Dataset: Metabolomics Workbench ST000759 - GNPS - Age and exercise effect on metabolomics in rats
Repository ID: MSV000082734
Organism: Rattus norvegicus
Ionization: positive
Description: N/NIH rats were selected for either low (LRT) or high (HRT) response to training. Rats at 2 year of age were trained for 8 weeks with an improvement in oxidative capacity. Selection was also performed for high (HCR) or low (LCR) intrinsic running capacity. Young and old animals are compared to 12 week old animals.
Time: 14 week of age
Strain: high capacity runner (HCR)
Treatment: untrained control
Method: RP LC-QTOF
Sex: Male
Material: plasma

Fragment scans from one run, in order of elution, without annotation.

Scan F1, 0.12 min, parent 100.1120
|m/z|Intensity|
|---|---|
|53.0403|4|
|55.0542|100|
|83.0830|83|
|100.1087|94|

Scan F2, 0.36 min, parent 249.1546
|m/z|Intensity|
|---|---|
|112.8968|4|
|114.8936|14|
|150.9777|13|
|166.9502|100|
|166.9941|7|
|189.0009|4|
|191.0090|4|
|191.0402|23|

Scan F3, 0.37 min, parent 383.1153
|m/z|Intensity|
|---|---|
|120.9661|13|
|136.9399|100|
|202.9689|38|
|218.9427|64|
|284.9722|49|
|300.9456|61|

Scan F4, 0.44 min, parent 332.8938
|m/z|Intensity|
|---|---|
|136.9397|100|
|234.9169|88|
|332.8939|39|

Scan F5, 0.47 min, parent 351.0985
|m/z|Intensity|
|---|---|
|104.9935|10|
|112.8922|3|
|121.0996|2|
|136.9389|1|
|160.9030|1|
|161.0965|2|
|178.0500|1|
|186.9954|16|
|197.1327|2|
|202.9768|2|
|250.1225|2|
|253.1013|1|
|268.9952|19|
|269.0172|6|
|269.1230|3|
|269.1429|1|
|269.1550|1|
|291.1230|2|
|291.2410|2|
|333.1889|4|
|351.1000|100|

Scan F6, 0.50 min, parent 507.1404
|m/z|Intensity|
|---|---|
|425.1351|100|
|507.1361|11|

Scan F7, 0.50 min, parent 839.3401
|m/z|Intensity|
|---|---|
|425.1350|54|
|453.1655|100|
|839.3367|13|

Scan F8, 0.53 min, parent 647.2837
|m/z|Intensity|
|---|---|
|233.0766|17|
|409.1608|100|
|437.1933|14|
|453.1674|28|
|455.1671|6|
|647.2859|19|

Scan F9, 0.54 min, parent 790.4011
|m/z|Intensity|
|---|---|
|105.0712|5|
|267.1232|9|
|387.1802|100|
|404.2070|59|

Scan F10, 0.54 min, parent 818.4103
|m/z|Intensity|
|---|---|
|119.0858|11|
|281.1390|6|
|387.1804|29|
|404.2077|18|
|415.2116|100|
|432.2385|47|
|818.4104|24|

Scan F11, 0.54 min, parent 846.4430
|m/z|Intensity|
|---|---|
|119.0856|14|
|135.0804|6|
|281.1384|13|
|295.1181|4|
|397.2005|4|
|415.2100|100|
|432.2364|48|
|846.4387|18|

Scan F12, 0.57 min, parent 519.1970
|m/z|Intensity|
|---|---|
|437.1918|100|
|519.1948|15|

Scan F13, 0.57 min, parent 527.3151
|m/z|Intensity|
|---|---|
|112.8949|4|
|113.0722|5|
|113.1080|19|
|431.2458|9|
|437.2019|5|
|453.1680|100|
|527.3076|36|

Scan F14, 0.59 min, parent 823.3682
|m/z|Intensity|
|---|---|
|409.1622|23|
|437.1930|100|
|823.3662|28|

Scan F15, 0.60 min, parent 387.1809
|m/z|Intensity|
|---|---|
|105.0701|83|
|121.0649|13|
|175.0153|9|
|267.1227|6|
|281.1020|4|
|331.1312|25|
|387.1839|100|

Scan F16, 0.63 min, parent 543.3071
|m/z|Intensity|
|---|---|
|87.0586|5|
|119.0835|7|
|127.0997|6|
|128.0759|10|
|128.1193|10|
|129.1021|100|
|129.1404|23|
|133.0850|11|
|327.2090|4|
|328.2013|15|
|347.0805|6|
|416.2130|7|
|437.1918|56|
|454.1693|12|
|468.1829|5|
|490.1495|25|
|508.3953|5|
|526.3965|5|
|543.3026|99|

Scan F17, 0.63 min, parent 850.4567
|m/z|Intensity|
|---|---|
|119.0852|17|
|120.0889|9|
|135.0808|5|
|282.1417|6|
|415.2125|31|
|416.2137|85|
|417.2167|100|
|418.2197|75|
|419.2242|25|
|432.2382|14|
|433.2399|34|
|434.2429|44|
|435.2464|40|
|436.2453|17|
|437.1945|10|
|850.4541|71|

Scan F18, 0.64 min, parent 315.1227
|m/z|Intensity|
|---|---|
|105.0339|14|
|149.0597|100|
|280.2397|5|
|297.2354|7|
|298.2473|5|
|315.1208|20|

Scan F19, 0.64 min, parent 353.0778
|m/z|Intensity|
|---|---|
|98.9788|2|
|115.0746|2|
|127.0840|2|
|135.0763|1|
|157.1051|3|
|185.0905|1|
|185.1010|2|
|232.9204|3|
|240.1337|3|
|317.2477|3|
|335.2626|1|
|336.2682|12|
|353.0789|100|

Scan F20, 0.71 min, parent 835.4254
|m/z|Intensity|
|---|---|
|421.2211|100|
|437.1931|16|
|453.1682|6|
|835.4196|58|

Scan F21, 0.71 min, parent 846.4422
|m/z|Intensity|
|---|---|
|119.0858|13|
|135.0806|5|
|281.1385|11|
|415.2103|100|
|432.2375|43|
|846.4412|16|

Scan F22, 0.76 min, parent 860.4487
|m/z|Intensity|
|---|---|
|119.0865|8|
|415.2130|24|
|429.2272|100|
|432.2401|11|
|446.2533|72|
|474.2796|5|
|860.4554|49|

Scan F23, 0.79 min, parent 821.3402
|m/z|Intensity|
|---|---|
|407.1383|10|
|407.1824|37|
|437.1932|50|
|453.1671|100|

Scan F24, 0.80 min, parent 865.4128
|m/z|Intensity|
|---|---|
|437.1924|18|
|451.1553|14|
|451.2072|100|
|453.1675|25|
|865.4117|40|

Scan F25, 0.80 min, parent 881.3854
|m/z|Intensity|
|---|---|
|453.1666|15|
|467.1823|100|
|881.3884|21|

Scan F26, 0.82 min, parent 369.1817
|m/z|Intensity|
|---|---|
|83.0503|9|
|173.0946|5|
|175.0161|5|
|257.0582|14|
|313.1211|100|
|369.1817|76|

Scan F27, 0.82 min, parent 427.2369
|m/z|Intensity|
|---|---|
|59.0629|27|
|119.0858|2|
|178.1139|1|
|283.1759|3|
|284.1814|4|
|344.9917|2|
|356.2589|2|
|410.3025|1|
|410.3248|3|
|427.2358|100|

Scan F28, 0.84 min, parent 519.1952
|m/z|Intensity|
|---|---|
|416.2155|13|
|437.1920|100|
|459.1762|25|
|502.2908|12|
|519.1989|25|

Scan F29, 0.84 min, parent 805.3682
|m/z|Intensity|
|---|---|
|391.1737|10|
|437.1940|100|
|805.3674|30|

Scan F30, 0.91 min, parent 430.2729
|m/z|Intensity|
|---|---|
|88.1128|54|
|133.0645|100|
|251.1276|88|
|279.1224|14|
|385.2045|18|
|395.1851|7|
|413.1957|32|

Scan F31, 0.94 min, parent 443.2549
|m/z|Intensity|
|---|---|
|59.0630|21|
|88.1167|2|
|100.1156|3|
|101.1191|1|
|119.0844|4|
|120.0902|3|
|133.0651|1|
|147.1147|2|
|247.1324|1|
|263.1245|5|
|264.1283|5|
|272.0513|2|
|305.2380|2|
|339.0035|1|
|352.1795|1|
|360.9598|2|
|398.1985|4|
|398.2184|1|
|425.3169|1|
|426.1868|1|
|443.2541|100|

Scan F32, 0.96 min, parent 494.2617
|m/z|Intensity|
|---|---|
|88.1134|9|
|125.0000|5|
|184.0732|100|
|476.3116|9|
|494.2644|27|

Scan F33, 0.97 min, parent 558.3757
|m/z|Intensity|
|---|---|
|88.1109|2|
|100.1134|5|
|102.1280|17|
|115.0783|1|
|119.0893|2|
|133.0853|1|
|143.1142|2|
|144.1193|1|
|161.1318|1|
|230.2451|3|
|372.2176|2|
|441.2620|1|
|456.2742|1|
|459.2586|4|
|498.1663|6|
|541.4013|6|
|543.3436|4|
|543.3681|2|
|558.3750|100|

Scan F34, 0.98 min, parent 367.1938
|m/z|Intensity|
|---|---|
|81.0381|7|
|85.0390|4|
|88.1123|100|
|89.1167|42|
|133.0641|25|
|171.0748|4|
|185.0604|9|
|217.1234|19|
|279.0849|7|
|280.0980|24|
|280.1098|6|
|284.1251|8|
|309.1955|8|
|311.2041|10|
|332.2738|24|
|335.1928|21|
|349.3000|14|
|350.2698|10|
|350.2963|4|
|350.3148|8|

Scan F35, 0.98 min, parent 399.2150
|m/z|Intensity|
|---|---|
|59.0680|6|
|100.1099|7|
|119.0849|99|
|129.0712|4|
|133.0637|6|
|135.0817|12|
|175.0144|4|
|175.0555|10|
|185.1305|4|
|199.0713|9|
|203.1087|4|
|227.0462|13|
|235.1499|13|
|256.9643|15|
|265.1463|7|
|287.0681|28|
|299.1596|19|
|317.1107|4|
|321.2082|6|
|338.9671|38|
|339.2235|13|
|343.1299|100|
|364.2592|5|
|381.3028|8|

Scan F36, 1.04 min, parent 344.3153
|m/z|Intensity|
|---|---|
|98.9844|11|
|174.9908|13|
|215.0240|5|
|233.0366|5|
|251.0008|10|
|327.0091|28|
|327.0787|100|
|327.2041|5|
|344.3116|11|

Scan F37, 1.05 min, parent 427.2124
|m/z|Intensity|
|---|---|
|59.0625|100|
|88.1119|15|
|89.1165|6|
|262.9802|6|
|306.9582|4|
|344.1392|9|
|344.9854|10|
|367.0268|15|
|367.2145|10|
|382.8511|10|
|383.1876|9|

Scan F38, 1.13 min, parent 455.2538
|m/z|Intensity|
|---|---|
|59.0623|63|
|438.3553|3|
|455.2531|100|

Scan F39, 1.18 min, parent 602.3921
|m/z|Intensity|
|---|---|
|184.0730|14|
|526.3286|7|
|544.3395|100|
|602.3907|16|

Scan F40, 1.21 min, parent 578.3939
|m/z|Intensity|
|---|---|
|184.0728|16|
|502.3263|6|
|520.3384|100|
|578.3919|15|
